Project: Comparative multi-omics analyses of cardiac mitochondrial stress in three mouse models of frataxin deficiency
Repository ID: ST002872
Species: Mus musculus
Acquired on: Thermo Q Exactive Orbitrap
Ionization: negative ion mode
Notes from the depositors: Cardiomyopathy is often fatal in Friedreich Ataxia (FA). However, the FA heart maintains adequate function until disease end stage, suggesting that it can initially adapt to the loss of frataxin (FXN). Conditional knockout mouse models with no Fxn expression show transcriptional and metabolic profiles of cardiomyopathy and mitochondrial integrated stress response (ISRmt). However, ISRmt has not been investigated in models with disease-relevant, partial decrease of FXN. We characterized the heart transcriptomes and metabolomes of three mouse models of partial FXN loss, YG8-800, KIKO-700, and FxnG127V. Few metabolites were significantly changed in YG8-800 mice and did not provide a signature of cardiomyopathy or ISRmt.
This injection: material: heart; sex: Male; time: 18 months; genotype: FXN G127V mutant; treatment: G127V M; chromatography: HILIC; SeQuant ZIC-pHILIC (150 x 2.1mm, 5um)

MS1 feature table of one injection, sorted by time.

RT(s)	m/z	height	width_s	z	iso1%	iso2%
463	191.010	1.5e4	13	-	-	-
463	137.940	1.4e4	23	-	-	-
463	137.967	1.3e4	6	-	-	-
464	228.009	6.2e4	36	-	-	-
464	123.902	5.9e4	100	-	-	-
464	149.988	5.1e4	40	-	-	-
464	220.996	4.7e4	115	-	-	-
464	125.900	2.4e4	19	-	-	-
464	276.958	1.3e4	19	-	-	-
464	118.030	1.2e4	31	-	-	-
464	443.074	1.1e4	9	-	-	-
466	196.028	1.1e5	13	-	-	-
466	190.036	8.7e4	71	-	-	-
466	302.099	6.8e4	13	-	-	-
466	261.029	4.8e4	15	-	-	-
466	285.085	4.7e4	15	-	-	-
466	149.989	4.5e4	27	-	-	-
466	278.055	3.2e4	15	-	-	-
466	226.057	3.0e4	13	-	-	-
466	245.051	2.7e4	14	-	-	-
466	292.031	2.5e4	19	-	-	-
466	150.042	2.4e4	10	-	-	-
466	147.066	1.6e4	16	-	-	-
466	170.082	1.4e4	46	-	-	-
467	290.055	4.9e4	13	-	-	-
467	260.072	4.5e4	13	-	-	-
467	388.036	3.0e4	12	-	-	-
467	96.987	2.4e4	70	-	-	-
467	361.072	2.3e4	13	-	-	-
467	174.041	2.3e4	163	-	-	-
467	206.002	1.8e4	10	-	-	-
467	345.094	1.7e4	10	-	-	-
467	119.031	1.7e4	91	-	-	-
467	177.034	1.6e4	42	-	-	-
467	183.041	1.3e4	17	-	-	-
467	367.088	1.2e4	6	-	-	-
468	72.009	2.1e4	65	-	-	-
468	130.014	2.0e4	151	-	-	-
468	102.028	2.0e4	127	-	-	-
468	312.112	1.5e4	6	-	-	-
468	144.045	1.5e4	45	-	-	-
470	230.047	7.7e4	13	-	-	-
470	209.066	2.4e4	17	-	-	-
470	372.058	2.2e4	10	-	-	-
470	103.045	2.1e4	10	-	-	-
470	218.999	2.1e4	51	-	-	-
470	277.144	1.9e4	8	-	-	-
470	111.028	1.4e4	37	-	-	-
470	216.992	1.4e4	12	-	-	-
470	110.044	1.4e4	9	-	-	-
470	132.038	1.3e4	10	-	-	-
471	306.033	4.4e4	13	-	-	-
471	200.020	1.9e4	41	-	-	-
471	119.025	1.8e4	10	-	-	-
471	173.118	1.7e4	21	-	-	-
471	227.015	1.6e4	32	-	-	-
472	223.020	7.9e4	45	-	-	-
472	202.987	5.3e4	118	-	-	-
472	233.021	3.1e4	14	-	-	-
472	138.039	1.4e4	36	-	-	-
473	237.008	1.9e4	39	-	-	-
473	177.048	1.8e4	13	-	-	-
473	130.060	1.2e4	6	-	-	-
475	160.061	1.1e5	14	-	-	-
475	109.008	2.4e4	19	-	-	-
475	119.039	2.0e4	93	-	-	-
475	76.012	1.6e4	47	-	-	-
475	152.012	1.4e4	8	-	-	-
475	140.072	1.4e4	19	-	-	-
475	145.062	1.3e4	15	-	-	-
475	269.212	1.2e4	10	-	-	-
476	243.062	1.1e5	16	-	-	-
476	128.040	1.8e4	8	-	-	-
476	343.037	1.6e4	8	-	-	-
477	205.025	1.6e4	22	-	-	-
479	135.056	1.5e4	13	-	-	-
479	138.028	1.3e4	11	-	-	-
479	199.097	1.2e4	20	-	-	-
480	187.048	1.1e5	6	-	-	-
480	187.033	3.7e4	6	-	-	-
480	157.012	2.0e4	17	-	-	-
480	143.054	2.0e4	75	-	-	-
480	144.981	1.7e4	18	-	-	-
481	373.060	4.1e4	6	-	-	-
481	148.980	3.6e4	20	-	-	-
482	135.031	5.9e4	6	-	-	-
482	281.051	5.8e4	20	-	-	-
482	262.048	3.7e4	9	-	-	-
482	293.055	2.7e4	14	-	-	-
482	313.051	2.6e4	11	-	-	-
484	187.049	1.1e5	5	1	21	-
484	280.067	4.2e4	9	-	-	-
484	86.025	3.5e4	16	-	-	-
484	395.042	2.8e4	21	-	-	-
484	208.054	1.5e4	12	-	-	-
485	89.140	1.1e5	9	-	-	-
485	88.821	8.6e4	17	-	-	-
485	389.037	7.7e4	19	-	-	-
485	263.040	7.6e4	15	-	-	-
485	174.002	6.6e4	21	-	-	-
485	217.012	4.5e4	16	-	-	-
485	465.023	3.2e4	12	-	-	-
485	244.985	1.6e4	14	-	-	-
486	359.027	8.8e4	21	-	-	-
486	146.082	8.0e4	12	-	-	-
486	219.977	5.6e4	9	-	-	-
486	121.944	5.0e4	26	-	-	-
486	274.962	3.9e4	50	-	-	-
486	435.013	3.6e4	10	-	-	-
486	419.048	3.0e4	5	-	-	-
486	419.035	2.1e4	19	-	-	-
486	169.025	1.7e4	16	-	-	-
486	252.980	1.5e4	9	-	-	-
487	329.016	1.1e5	27	-	-	-
487	343.049	6.5e4	15	-	-	-
487	203.014	6.5e4	14	-	-	-
487	269.054	5.5e4	10	-	-	-
487	233.078	5.2e4	9	-	-	-
487	222.969	4.1e4	16	-	-	-
487	389.025	3.8e4	16	-	-	-
488	293.033	4.9e4	6	-	-	-
488	114.024	2.9e4	17	-	-	-
488	237.002	1.6e4	14	-	-	-
488	441.030	1.5e4	20	-	-	-
488	209.056	1.3e4	11	-	-	-
490	296.073	6.0e4	12	-	-	-
490	283.041	3.6e4	11	-	-	-
490	237.061	1.5e4	7	-	-	-
491	143.046	5.2e4	11	-	-	-
491	89.229	4.5e4	7	-	-	-
491	213.186	1.2e4	10	-	-	-
492	146.983	1.0e5	20	-	-	-
492	126.998	9.4e4	17	-	-	-
492	172.061	3.8e4	11	-	-	-
492	187.001	3.1e4	19	-	-	-
492	206.992	1.9e4	22	-	-	-
493	186.992	5.8e4	25	-	-	-
495	171.015	9.1e4	26	-	-	-
495	166.080	5.4e4	11	-	-	-
495	255.108	4.5e4	10	-	-	-
495	101.035	3.6e4	6	-	-	-
495	201.020	1.6e4	7	-	-	-
495	157.012	1.4e4	7	-	-	-
496	232.037	4.3e4	15	-	-	-
496	411.019	3.4e4	7	-	-	-
496	240.970	1.2e4	9	-	-	-
497	313.039	7.5e4	27	-	-	-
497	203.050	4.5e4	11	-	-	-
497	136.891	3.8e4	7	-	-	-
497	405.003	3.2e4	11	-	-	-
497	263.094	2.5e4	10	-	-	-
497	149.035	2.5e4	98	-	-	-
497	285.094	1.3e4	14	-	-	-
497	125.900	1.0e4	11	-	-	-
498	89.035	1.1e5	21	-	-	-
498	299.091	8.1e4	10	-	-	-
498	135.031	6.7e4	41	-	-	-
498	225.098	6.0e4	14	-	-	-
498	83.025	4.8e4	132	-	-	-
498	161.024	3.3e4	6	-	-	-
498	99.045	3.1e4	63	-	-	-
498	110.001	2.8e4	14	-	-	-
500	151.025	1.0e5	7	-	-	-
500	89.012	6.7e4	11	-	-	-
500	228.009	4.4e4	16	-	-	-
500	228.072	2.3e4	10	-	-	-
500	162.056	2.0e4	20	-	-	-
500	138.002	2.0e4	14	-	-	-
500	447.034	1.9e4	7	-	-	-
500	149.986	1.9e4	7	-	-	-
501	210.983	6.6e4	14	-	-	-
501	228.000	6.0e4	12	-	-	-
501	143.021	3.2e4	91	-	-	-
501	83.014	1.6e4	11	-	-	-
502	132.982	5.8e4	11	-	-	-
502	170.833	2.1e4	15	-	-	-
502	208.061	2.1e4	7	-	-	-
502	169.050	2.0e4	11	-	-	-
502	246.981	2.0e4	14	-	-	-
502	200.020	1.8e4	20	-	-	-
503	168.078	4.6e4	12	-	-	-
503	274.962	3.9e4	32	-	-	-
503	198.075	3.7e4	11	-	-	-
503	274.061	3.1e4	10	-	-	-
503	163.003	3.0e4	126	-	-	-
503	192.066	2.6e4	7	-	-	-
503	258.083	2.4e4	11	-	-	-
503	87.045	2.0e4	11	-	-	-
503	203.104	1.9e4	14	-	-	-
503	163.999	1.8e4	14	-	-	-
503	127.076	1.7e4	30	-	-	-
503	133.031	1.7e4	10	-	-	-
503	356.063	9.7e3	9	-	-	-
505	256.068	4.7e4	11	-	-	-
505	365.031	4.2e4	32	-	-	-
505	272.045	2.1e4	6	-	-	-
505	354.048	1.8e4	10	-	-	-
506	282.084	1.1e5	15	-	-	-
506	300.009	2.1e4	32	-	-	-
506	129.022	1.0e4	14	-	-	-
